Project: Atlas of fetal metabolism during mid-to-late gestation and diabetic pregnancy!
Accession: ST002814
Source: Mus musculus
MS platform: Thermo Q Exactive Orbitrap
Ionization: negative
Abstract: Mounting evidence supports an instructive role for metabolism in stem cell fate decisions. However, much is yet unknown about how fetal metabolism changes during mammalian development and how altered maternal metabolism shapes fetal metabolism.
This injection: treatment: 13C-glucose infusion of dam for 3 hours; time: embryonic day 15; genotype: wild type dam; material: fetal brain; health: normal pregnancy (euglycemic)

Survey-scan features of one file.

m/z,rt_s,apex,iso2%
96.9930,537,1.6e5,-
194.9168,537,1.4e5,-
103.0021,537,1.3e5,-
420.0199,537,1.3e5,-
357.9460,537,1.3e5,-
574.9592,537,1.2e5,-
194.9343,537,1.2e5,-
182.9369,537,1.1e5,-
455.9230,537,9.8e4,-
291.0113,537,7.9e4,-
217.0452,537,7.0e4,-
253.9965,537,5.2e4,-
194.9955,537,5.1e4,-
395.9991,537,4.9e4,-
210.0065,537,4.2e4,-
182.9462,537,3.9e4,-
280.0347,537,3.8e4,-
531.9168,540,2.1e5,-
387.1159,540,2.0e5,-
96.9422,540,1.7e5,-
320.0739,540,1.7e5,-
280.0122,540,1.4e5,-
122.9053,540,1.4e5,-
195.0162,540,1.3e5,-
194.9525,540,9.9e4,-
326.9874,540,8.2e4,-
203.0659,540,8.1e4,-
629.8940,540,7.7e4,-
292.9357,540,6.0e4,-
553.8993,540,5.8e4,-
651.8754,540,5.6e4,-
555.8625,540,5.2e4,-
139.0054,540,5.1e4,-
136.9605,540,4.5e4,-
399.0697,540,4.0e4,-
291.0035,540,3.4e4,-
152.9255,540,3.4e4,-
180.9508,540,2.8e4,-
194.9731,544,2.2e5,-
194.9544,544,2.1e5,-
194.8740,544,2.1e5,-
560.1377,544,1.8e5,-
220.8825,544,1.8e5,-
178.9924,544,1.7e5,-
105.0177,544,1.6e5,-
179.0627,544,1.6e5,-
488.8752,544,1.5e5,-
336.8693,544,1.0e5,-
134.9775,544,1.0e5,-
118.9499,544,9.2e4,-
179.0392,544,7.3e4,-
318.8592,544,7.1e4,-
225.0603,544,5.6e4,-
194.9650,544,5.4e4,-
268.9822,544,5.2e4,-
177.0025,544,5.2e4,-
179.0716,544,5.0e4,-
176.8720,544,5.0e4,-
261.0369,544,4.5e4,-
392.9030,544,4.4e4,-
176.9972,544,4.4e4,-
262.0016,544,4.3e4,-
79.9647,544,3.5e4,-
184.8926,544,2.7e4,-
414.8441,547,2.3e5,-
432.8544,547,2.3e5,-
133.9985,547,2.3e5,-
454.9743,547,1.9e5,-
367.1036,547,1.9e5,-
96.9940,547,1.7e5,-
135.9434,547,1.6e5,39
134.0319,547,1.6e5,-
134.0105,547,1.5e5,-
324.0719,547,1.4e5,-
610.7971,547,1.4e5,-
308.0561,547,1.4e5,-
133.0025,547,1.4e5,-
132.9920,547,1.4e5,-
262.0316,547,1.4e5,-
133.0338,547,1.3e5,-
284.0213,547,1.3e5,-
96.9711,547,1.2e5,-
543.0273,547,1.2e5,-
510.8579,547,1.1e5,-
363.0178,547,1.1e5,-
239.9792,547,1.1e5,-
135.0346,547,1.1e5,-
255.9116,547,1.1e5,-
360.0078,547,1.1e5,-
397.0776,547,1.0e5,-
292.9053,547,1.0e5,-
201.0366,547,9.6e4,-
263.0374,547,9.2e4,-
738.9806,547,8.9e4,-
133.0044,547,8.6e4,-
182.8982,547,8.6e4,-
394.8445,547,8.4e4,-
398.9538,547,8.3e4,-
125.0227,547,7.9e4,-
239.0759,547,7.9e4,-
240.9826,547,7.9e4,-
398.8841,547,7.4e4,-
504.0090,547,7.2e4,-
206.0656,547,6.7e4,-
72.9914,547,6.6e4,-
382.9938,547,6.1e4,-
134.0057,547,5.7e4,-
141.0176,547,5.6e4,-
641.0042,547,5.6e4,-
496.9300,547,5.4e4,-
336.9524,547,5.1e4,-
406.0312,547,5.1e4,-
119.0155,547,5.0e4,-
362.9948,547,4.9e4,-
496.8607,547,4.8e4,-
219.0349,547,4.2e4,-
534.8019,547,4.1e4,-
608.8336,547,3.9e4,-
311.1675,547,3.8e4,-
232.9012,547,3.7e4,-
264.0714,547,3.0e4,-
115.0151,547,2.8e4,-
359.1180,550,2.0e5,-
231.9932,550,1.5e5,-
316.9527,550,1.5e5,-
396.9899,550,1.5e5,-
179.0642,550,1.4e5,-
264.0348,550,1.4e5,-
362.0117,550,1.3e5,-
133.0060,550,1.3e5,-
232.9967,550,1.3e5,-
274.0243,550,1.3e5,-
179.1173,550,1.2e5,-
137.0234,550,1.2e5,-
265.0417,550,1.2e5,-
192.0498,550,1.2e5,-
196.8933,550,1.2e5,-
314.8791,550,1.1e5,-
272.9229,550,1.0e5,-
133.0219,550,9.9e4,-
355.0086,550,9.7e4,-
194.8703,550,7.9e4,-
72.0156,550,7.6e4,-
404.0511,550,7.5e4,-
275.0277,550,7.4e4,-
256.9090,550,6.9e4,-
198.9164,550,6.8e4,-
237.9796,550,6.6e4,-
336.8856,550,6.6e4,-
252.9231,550,6.6e4,-
412.8678,550,6.3e4,-
179.0666,550,6.2e4,-
276.0308,550,6.1e4,-
317.9560,550,5.6e4,-
234.0000,550,4.6e4,-
235.0125,550,4.5e4,-
252.0380,550,4.1e4,-
335.1001,550,4.1e4,-
378.8849,550,4.0e4,-
175.9452,550,4.0e4,-
330.8780,550,3.9e4,-
245.0266,550,3.9e4,-
418.9720,550,3.2e4,-
166.0211,550,2.6e4,-
291.0387,553,2.2e5,-
394.0656,553,1.9e5,-
269.9767,553,1.6e5,-
292.0420,553,1.6e5,-
389.0150,553,1.4e5,-
134.0338,553,1.4e5,-
96.9792,553,1.4e5,-
133.9999,553,1.4e5,-
179.0825,553,1.4e5,-
133.9746,553,1.4e5,-
179.0301,553,1.3e5,-
178.9899,553,1.3e5,-
135.0371,553,1.3e5,-
194.9774,553,1.2e5,-
390.0183,553,1.1e5,-
133.0200,553,1.1e5,-
133.0238,553,1.1e5,-
293.0453,553,9.2e4,-
364.9429,553,8.6e4,-
484.9847,553,8.1e4,-
391.0219,553,7.8e4,-
410.9527,553,7.3e4,-
532.8397,553,5.7e4,-
434.8622,553,5.7e4,-
294.0475,553,5.1e4,-
232.9784,553,4.5e4,-
135.0328,553,4.1e4,-
319.0422,556,1.5e5,21
350.0232,556,1.3e5,-
351.0269,556,8.8e4,-
135.0376,556,8.5e4,-
312.9761,556,7.9e4,-
183.0296,556,7.8e4,-
303.0111,556,7.0e4,-
348.0241,556,6.9e4,-
135.0694,556,6.7e4,-
402.9666,556,6.5e4,-
417.0189,556,6.3e4,-
146.0078,556,5.6e4,-
80.9636,556,5.2e4,-
207.0024,556,4.8e4,-
454.8365,556,4.2e4,-
380.0212,559,1.7e5,-
535.0346,559,1.2e5,-
426.9121,559,7.5e4,-
390.9531,559,7.1e4,-
304.9808,559,6.2e4,-
387.0909,559,4.0e4,-
270.0279,559,3.6e4,-
184.9880,559,3.3e4,-
236.9868,559,3.1e4,-
365.9885,562,2.0e5,-
289.1142,562,1.9e5,-
422.0243,562,1.6e5,-
346.9462,562,1.0e5,-
182.0113,562,8.8e4,-
290.1177,562,6.7e4,-
328.9357,562,6.6e4,-
134.9862,562,6.3e4,-
368.9985,562,6.1e4,-
326.9720,562,5.4e4,-
207.0034,562,5.4e4,-
206.9818,562,5.3e4,-
522.0378,562,5.0e4,-
228.9954,562,4.7e4,-
207.0215,562,4.4e4,-
206.9337,562,4.3e4,-
291.1210,562,4.0e4,-
425.0367,562,3.8e4,-
120.5118,562,3.4e4,-
313.8713,562,2.8e4,-
282.0191,565,2.2e5,-
283.5241,565,1.0e5,-
283.0222,565,9.6e4,-
425.0788,565,9.6e4,-
135.0101,565,9.4e4,-
285.0292,565,6.6e4,-
361.0066,565,6.1e4,-
195.9175,565,6.0e4,-
685.0032,565,5.6e4,-
663.0222,565,5.1e4,-
587.0272,565,4.8e4,-
182.9955,565,4.6e4,-
284.5276,565,3.7e4,-
313.9591,565,3.5e4,-
196.0614,565,3.2e4,-
491.0443,565,3.2e4,-
217.9727,565,2.4e4,-
295.9636,565,2.3e4,-
183.0029,565,1.9e4,-
392.9899,569,1.7e5,-
79.9554,569,1.2e5,-
196.9898,569,5.5e4,-
176.0185,569,4.7e4,-
353.9345,569,4.2e4,-
310.9871,569,2.8e4,-
139.0133,569,2.1e4,-
104.0337,569,1.9e4,-
371.9447,572,8.6e4,-
195.9618,572,8.3e4,-
460.0254,572,7.7e4,-
196.0647,572,7.3e4,-
338.9873,572,7.1e4,-
449.0315,572,6.3e4,-
536.0665,572,6.3e4,-
665.2120,572,4.4e4,-
178.9018,572,4.3e4,-
135.0435,572,4.1e4,-
106.9792,572,3.7e4,-
97.4908,572,3.4e4,-
388.0178,572,3.4e4,-
701.9393,572,3.1e4,-
124.0209,572,2.7e4,-
219.9769,572,2.3e4,-
237.0904,572,1.7e4,-
252.4895,575,2.1e5,-
625.9329,575,1.4e5,19
180.5202,575,1.0e5,-
372.0339,575,1.0e5,-
511.0021,575,9.3e4,-
323.0271,575,8.9e4,-
543.9323,575,8.5e4,-
545.9656,575,7.3e4,-
408.0101,575,6.4e4,-
158.9235,575,6.4e4,-
373.0374,575,6.1e4,-
276.9796,575,5.9e4,-
200.9923,575,5.7e4,-
723.9089,575,5.7e4,-
465.4740,575,5.6e4,-
365.0592,575,5.0e4,-
78.9553,575,4.0e4,-
369.9557,575,3.9e4,-
583.9629,575,3.6e4,-
384.0312,575,3.6e4,-
641.9097,575,3.1e4,-
524.9595,575,3.0e4,-
645.9194,575,2.8e4,-
135.0490,575,2.1e4,-
312.4627,575,1.9e4,-
127.0497,575,1.7e4,-
127.0133,575,1.6e4,-
264.4724,578,1.9e5,-
516.9706,578,1.8e5,-
175.0345,578,1.7e5,-
456.0200,578,1.2e5,-
176.0379,578,9.9e4,-
318.9992,578,8.5e4,-
480.9695,578,7.0e4,-
284.9771,578,6.5e4,-
565.9581,578,6.3e4,-
570.9609,578,6.2e4,-
177.0414,578,5.3e4,-
135.0229,578,5.0e4,-
506.1075,578,5.0e4,-
135.0240,578,4.9e4,-
766.0155,578,4.6e4,-
424.9753,578,4.6e4,-
505.9548,578,4.0e4,-
576.9475,578,3.7e4,-
182.9284,578,3.3e4,-
442.9731,578,3.1e4,-
532.9717,578,2.9e4,-
403.0206,578,2.8e4,-
392.9015,578,2.5e4,-
535.9457,578,2.5e4,-
522.9517,578,2.5e4,-
542.9257,578,2.4e4,-
271.9989,578,2.3e4,-
126.4974,578,2.2e4,-
429.0300,578,2.2e4,-
745.8920,578,1.7e4,-
559.9049,578,1.5e4,-
171.0760,578,1.4e4,-
296.0069,581,2.2e5,-
254.9901,581,1.9e5,-
265.0416,581,1.8e5,-
262.0316,581,1.6e5,19
467.0423,581,1.0e5,-
339.0348,581,7.1e4,-
549.9352,581,6.6e4,-
317.0976,581,5.8e4,-
313.0336,581,5.8e4,-
230.9955,581,3.7e4,-
309.5052,581,3.5e4,-
748.0520,581,3.0e4,-
415.0743,581,2.8e4,-
359.0045,581,2.3e4,-
116.0701,581,2.3e4,-
295.0228,581,1.9e4,-
770.0264,581,1.9e4,-
717.0728,581,1.3e4,-
742.0658,584,8.7e4,-
393.0062,584,5.7e4,-
647.9131,584,4.3e4,-
416.9641,584,4.1e4,-
373.0986,584,3.8e4,-
388.9642,584,3.4e4,-
275.0873,584,2.9e4,-
260.1241,584,2.5e4,-
378.9796,584,2.4e4,-
460.1780,584,2.1e4,-
288.9956,584,1.7e4,-
407.0515,588,5.0e4,-
194.9046,588,4.6e4,-
184.9342,588,3.1e4,-
349.0526,588,2.4e4,-
361.0169,588,2.3e4,-
302.1458,588,2.2e4,-
316.0329,591,2.1e5,-
563.1106,591,1.8e5,-
182.9547,591,9.1e4,-
274.1399,591,7.0e4,-
479.0354,591,5.4e4,-
810.0761,591,3.9e4,-
184.9509,591,3.0e4,-
224.9145,591,1.2e4,-
443.0146,594,1.8e5,26
423.0407,594,1.3e5,-
492.0841,594,6.9e4,-
347.0459,594,5.6e4,-
545.1474,594,5.5e4,-
184.9665,594,4.9e4,-
513.1197,594,4.8e4,-
521.0177,594,4.7e4,-
200.0548,594,4.5e4,-
129.0416,594,4.4e4,-
475.0845,594,4.3e4,-
118.9970,594,4.3e4,-
444.1004,594,3.9e4,-
121.5179,594,3.7e4,-
415.5189,594,3.1e4,-
75.7706,594,3.1e4,-
832.0530,594,3.0e4,-
130.5329,594,3.0e4,-
244.0451,594,2.9e4,-
